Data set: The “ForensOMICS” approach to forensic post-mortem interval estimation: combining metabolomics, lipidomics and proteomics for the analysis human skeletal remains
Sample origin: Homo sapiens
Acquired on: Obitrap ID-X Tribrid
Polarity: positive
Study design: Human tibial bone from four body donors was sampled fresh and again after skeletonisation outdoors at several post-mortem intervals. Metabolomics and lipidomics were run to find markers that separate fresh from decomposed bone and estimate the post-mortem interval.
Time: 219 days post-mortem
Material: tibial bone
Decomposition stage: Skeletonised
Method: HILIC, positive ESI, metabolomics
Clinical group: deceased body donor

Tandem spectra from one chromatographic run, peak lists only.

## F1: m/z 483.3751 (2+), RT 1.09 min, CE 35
{"ions": {"133.0852": 100,"147.3418": 36,"147.3520": 29,"147.3617": 34,"147.3722": 37,"152.5145": 19,"153.5330": 19,"154.8227": 19,"168.8362": 20,"173.4605": 41,"173.5026": 21,"177.1112": 31,"194.8932": 24,"198.0289": 22,"199.2435": 19,"245.1553": 22,"249.6064": 21,"264.8709": 20,"395.4880": 25,"415.0394": 24,"643.9305": 24,"682.3222": 23}}

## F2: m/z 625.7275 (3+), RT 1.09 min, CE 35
{"ions": {"152.8794": 7,"163.3636": 9,"173.4629": 100,"177.1110": 17,"205.8265": 8,"237.0850": 8,"244.3613": 8,"246.4858": 8,"254.5179": 9,"277.4414": 8,"287.6237": 10,"375.1535": 8,"436.0918": 10,"465.2402": 10,"528.0051": 9,"632.4899": 9,"1210.0068": 10,"1233.8333": 10,"1340.6553": 10}}

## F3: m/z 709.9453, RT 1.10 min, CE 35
{"ions": {"89.0600": 83,"133.0812": 21,"133.0863": 68,"177.1125": 28,"184.8866": 15,"199.1257": 18,"320.8398": 15,"327.0791": 25,"384.1460": 18,"413.1226": 15,"439.2070": 21,"440.2076": 27,"442.4829": 17,"466.3893": 15,"484.8089": 15,"495.2693": 25,"496.2723": 67,"523.8641": 15,"554.2545": 15,"608.3981": 38,"664.4612": 100,"665.4638": 18}}

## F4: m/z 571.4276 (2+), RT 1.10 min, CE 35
{"ions": {"109.1985": 8,"109.7352": 8,"117.0904": 10,"133.0853": 100,"133.1680": 11,"134.0879": 10,"139.6902": 10,"162.3928": 14,"166.0049": 11,"173.4556": 56,"173.4651": 73,"177.1115": 50,"207.4185": 13,"228.7117": 13,"229.6488": 12,"288.1592": 15,"297.8826": 14,"312.7433": 14,"489.1888": 14,"777.1384": 14,"1008.0247": 15,"1123.1949": 16}}

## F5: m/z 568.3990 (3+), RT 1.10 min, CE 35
{"ions": {"150.2129": 11,"150.4909": 12,"163.2592": 14,"173.4472": 20,"173.4588": 100,"173.4701": 25,"177.1115": 27,"186.2368": 14,"194.4101": 15,"265.1645": 16,"299.4835": 16,"313.3080": 16,"479.0182": 15,"551.4503": 45,"583.1338": 16,"1026.0620": 17,"1130.9764": 17}}

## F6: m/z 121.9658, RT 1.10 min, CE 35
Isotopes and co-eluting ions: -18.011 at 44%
{"ions": {"55.9721": 82,"56.0088": 84,"101.0432": 84,"114.8633": 100}}

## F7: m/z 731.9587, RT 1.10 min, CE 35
{"ions": {"87.0441": 30,"88.0793": 15,"89.0599": 100,"133.0862": 60,"165.0331": 17,"177.1121": 19,"224.8726": 16,"251.0241": 14,"368.8621": 17,"399.2408": 19,"536.1837": 15,"538.0541": 16,"563.8040": 18}}

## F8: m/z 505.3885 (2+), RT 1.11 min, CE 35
{"ions": {"133.0852": 100,"155.0983": 13,"159.4133": 14,"173.4562": 66,"173.4660": 60,"177.1113": 49,"207.7477": 13,"210.9255": 13,"221.1373": 33,"223.4711": 12,"239.2401": 15,"243.1506": 20,"287.0560": 14,"341.3403": 18,"465.8987": 15,"477.0189": 15,"503.3039": 15,"547.3309": 14,"635.3825": 17,"745.6171": 16,"759.2664": 16,"888.3109": 16}}

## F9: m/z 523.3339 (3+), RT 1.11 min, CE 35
{"ions": {"133.0853": 60,"146.5943": 9,"147.6335": 8,"152.5957": 8,"158.6023": 7,"173.4585": 100,"173.4675": 25,"177.1114": 27,"190.7546": 10,"221.1379": 25,"301.4111": 10,"304.2597": 10,"355.6672": 10,"389.2058": 11,"394.7421": 11,"451.1114": 10,"515.3136": 11,"1063.0919": 11,"1142.6630": 11,"1303.8468": 12}}

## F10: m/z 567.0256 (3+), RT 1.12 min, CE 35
{"ions": {"140.2529": 26,"140.9926": 28,"146.5409": 30,"147.3298": 32,"147.3388": 30,"147.3479": 65,"147.3569": 76,"147.3665": 83,"147.3754": 27,"147.3835": 40,"147.3920": 27,"156.2679": 37,"173.4644": 48,"177.1112": 100,"185.6366": 31,"221.1367": 38,"265.1645": 38,"454.9845": 39,"581.1462": 42,"1570.3141": 44}}

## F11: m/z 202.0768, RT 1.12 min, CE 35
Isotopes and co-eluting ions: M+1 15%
{"ions": {"54.6041": 3,"57.1334": 3,"79.6613": 3,"106.6096": 3,"110.1541": 3,"115.1187": 3,"116.4944": 3,"173.4570": 25,"173.4665": 15,"202.0768": 100}}

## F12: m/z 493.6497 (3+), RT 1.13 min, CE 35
{"ions": {"131.9880": 16,"133.0852": 86,"145.8771": 19,"173.4565": 100,"173.4660": 81,"177.1111": 36,"180.0880": 20,"181.4415": 18,"228.2265": 20,"258.2778": 22,"310.2855": 22,"387.3107": 22,"401.3340": 22,"416.6697": 19,"426.3369": 24,"429.6303": 22,"562.4531": 32,"567.7139": 27,"587.7128": 27,"719.6027": 23,"1474.4471": 28}}

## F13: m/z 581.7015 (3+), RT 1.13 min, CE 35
{"ions": {"173.4577": 100,"173.4670": 27,"177.1113": 17,"197.2014": 12,"221.1375": 36,"228.9476": 12,"243.1500": 20,"282.2784": 31,"304.1626": 12,"340.1666": 14,"537.5354": 32,"743.9340": 13,"837.0957": 14,"867.6283": 13,"964.4415": 15,"1160.1029": 15}}

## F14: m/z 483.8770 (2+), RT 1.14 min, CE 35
{"ions": {"117.0901": 10,"121.0369": 11,"125.2027": 11,"133.0851": 39,"138.6174": 11,"139.8600": 9,"151.5267": 11,"151.9915": 9,"169.4100": 11,"173.4605": 100,"173.4702": 19,"175.3240": 11,"177.1112": 13,"189.0530": 12,"218.4271": 13,"283.1743": 13,"340.2083": 15,"343.9861": 13,"538.1763": 14,"655.3889": 13,"689.5419": 15,"864.7012": 16}}

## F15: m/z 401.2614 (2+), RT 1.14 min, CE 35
{"ions": {"88.4630": 5,"89.0593": 18,"93.7641": 4,"95.7803": 5,"104.9303": 5,"106.2705": 5,"108.2369": 5,"133.0851": 14,"136.3433": 7,"140.2951": 6,"140.7950": 6,"140.8319": 6,"155.2914": 6,"173.4544": 26,"173.4639": 100,"174.1027": 8,"184.6025": 8,"217.9328": 8,"258.6778": 8,"528.8730": 9,"795.7744": 10}}

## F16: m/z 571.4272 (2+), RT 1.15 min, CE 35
{"ions": {"107.6552": 8,"117.0902": 22,"118.9348": 10,"124.3586": 11,"133.0853": 100,"134.0887": 15,"136.2569": 10,"151.1913": 11,"155.7286": 11,"173.4554": 29,"173.4646": 57,"174.2177": 12,"177.1115": 65,"178.6859": 11,"199.1241": 14,"218.1849": 11,"221.1381": 29,"251.5112": 12,"481.2775": 14,"563.4161": 23,"645.5908": 14,"905.6951": 18}}

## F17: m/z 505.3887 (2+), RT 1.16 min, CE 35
{"ions": {"133.0853": 100,"160.0529": 12,"173.4572": 91,"173.4667": 42,"177.1113": 54,"177.3165": 14,"185.3090": 13,"190.7771": 13,"199.1245": 18,"221.1373": 16,"237.7387": 15,"242.4536": 12,"283.1750": 19,"284.5181": 14,"362.2216": 54,"371.7883": 15,"500.7750": 16,"547.3301": 24,"591.3568": 18,"612.4730": 15,"652.9390": 16,"881.5518": 15}}

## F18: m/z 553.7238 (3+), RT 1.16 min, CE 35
{"ions": {"173.4603": 100,"177.1115": 16,"197.9690": 11,"223.0625": 12,"236.0686": 9,"271.2435": 10,"285.0083": 12,"341.3087": 10,"355.0687": 27,"371.1013": 15,"632.4869": 11,"702.5282": 10,"724.4435": 12,"877.5035": 11}}

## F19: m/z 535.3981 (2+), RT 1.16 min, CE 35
{"ions": {"107.1451": 25,"114.1869": 24,"128.9855": 25,"131.0834": 25,"133.0853": 100,"134.0991": 28,"149.5469": 24,"152.7488": 28,"155.6255": 25,"160.4587": 28,"173.4587": 79,"177.1112": 43,"179.1280": 29,"209.0812": 31,"213.0823": 33,"282.7232": 37,"334.2074": 33,"457.0368": 39,"471.7948": 38,"680.4100": 38,"808.6460": 44,"862.2747": 35}}

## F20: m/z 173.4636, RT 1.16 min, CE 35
{"ions": {"54.0728": 96,"60.0061": 95,"73.9674": 89,"128.0984": 100}}

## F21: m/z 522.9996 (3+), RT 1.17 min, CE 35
{"ions": {"133.0853": 42,"135.4337": 7,"146.8352": 8,"173.4623": 100,"177.1113": 24,"199.1246": 9,"221.1373": 10,"253.3871": 8,"324.1835": 11,"335.7987": 9,"381.0449": 11,"404.6017": 9}}

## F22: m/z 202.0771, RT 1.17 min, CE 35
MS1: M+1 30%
{"ions": {"58.3224": 3,"100.1653": 3,"104.7928": 3,"120.6178": 4,"124.4043": 3,"165.1401": 3,"171.8949": 3,"173.4577": 41,"173.4672": 13,"202.0769": 100}}

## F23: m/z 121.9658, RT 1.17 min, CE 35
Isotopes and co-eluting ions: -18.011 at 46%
{"ions": {"93.0570": 95,"94.0647": 100}}

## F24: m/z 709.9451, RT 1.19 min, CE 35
{"ions": {"87.0441": 23,"89.0599": 100,"132.8751": 14,"133.0863": 79,"177.1126": 43,"179.0063": 12,"198.8965": 15,"199.1255": 15,"200.0348": 14,"221.1394": 17,"264.7914": 15,"305.0842": 13,"384.1468": 20,"439.2063": 26,"495.2677": 36,"496.2716": 71,"552.3344": 27,"608.3966": 39,"664.4622": 67}}

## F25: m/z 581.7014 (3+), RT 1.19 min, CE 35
{"ions": {"147.3406": 27,"147.3489": 47,"147.3584": 64,"147.3657": 43,"147.3830": 31,"173.4628": 59,"177.1111": 63,"213.1546": 27,"221.1372": 36,"260.4765": 28,"281.2940": 36,"282.2777": 59,"299.0119": 27,"299.3049": 34,"338.8567": 28,"373.2671": 35,"380.2607": 30,"537.5323": 100,"622.0472": 36,"686.6063": 31,"921.9656": 33,"1164.4779": 35}}

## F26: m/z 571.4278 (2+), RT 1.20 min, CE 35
{"ions": {"109.1024": 10,"117.0903": 14,"120.7856": 9,"122.0233": 9,"133.0852": 100,"134.0891": 13,"137.8119": 9,"157.2240": 11,"173.4561": 66,"173.4657": 71,"177.1111": 27,"188.1811": 12,"199.1245": 17,"219.1372": 13,"428.7630": 21,"448.9190": 12,"545.8351": 14,"547.3319": 16,"563.4100": 16,"625.5078": 17,"846.1560": 18,"949.7170": 16}}

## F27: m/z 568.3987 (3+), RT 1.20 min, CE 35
{"ions": {"167.5227": 18,"171.0096": 17,"173.4557": 90,"173.4656": 100,"175.6642": 19,"177.1113": 47,"178.6188": 18,"184.5042": 20,"221.1371": 22,"224.2921": 19,"243.7127": 18,"265.1643": 20,"551.4482": 45,"584.1094": 20,"696.7838": 22,"790.2685": 22,"847.8825": 23,"1558.2228": 24,"1580.7533": 23}}

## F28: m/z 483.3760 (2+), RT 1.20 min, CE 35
{"ions": {"107.5312": 20,"112.1437": 20,"117.0740": 22,"126.7447": 22,"126.8895": 24,"128.1971": 23,"128.9194": 25,"133.0851": 100,"166.8033": 25,"173.4632": 73,"173.9238": 31,"177.1115": 35,"222.1411": 31,"223.5422": 30,"267.0688": 30,"283.1758": 41,"423.3800": 30,"433.4111": 31,"661.9128": 37,"817.5143": 34,"842.6779": 42,"927.0955": 38}}

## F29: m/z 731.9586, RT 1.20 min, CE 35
{"ions": {"87.0441": 24,"89.0598": 100,"133.0863": 66,"176.2024": 14,"177.1122": 22,"199.1254": 21,"217.7531": 17,"480.1919": 18,"557.4514": 17,"657.7917": 15,"708.0964": 15}}

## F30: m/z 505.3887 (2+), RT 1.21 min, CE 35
{"ions": {"114.2021": 12,"114.4633": 14,"117.0908": 14,"117.6600": 12,"122.2105": 13,"128.0289": 13,"128.5690": 16,"133.0852": 100,"145.5083": 14,"151.4687": 13,"168.7600": 17,"173.4572": 24,"173.4647": 19,"177.1113": 57,"199.1242": 20,"221.1373": 43,"298.7752": 22,"362.2232": 24,"480.4265": 20,"486.7935": 21,"534.7876": 21,"547.3312": 31}}
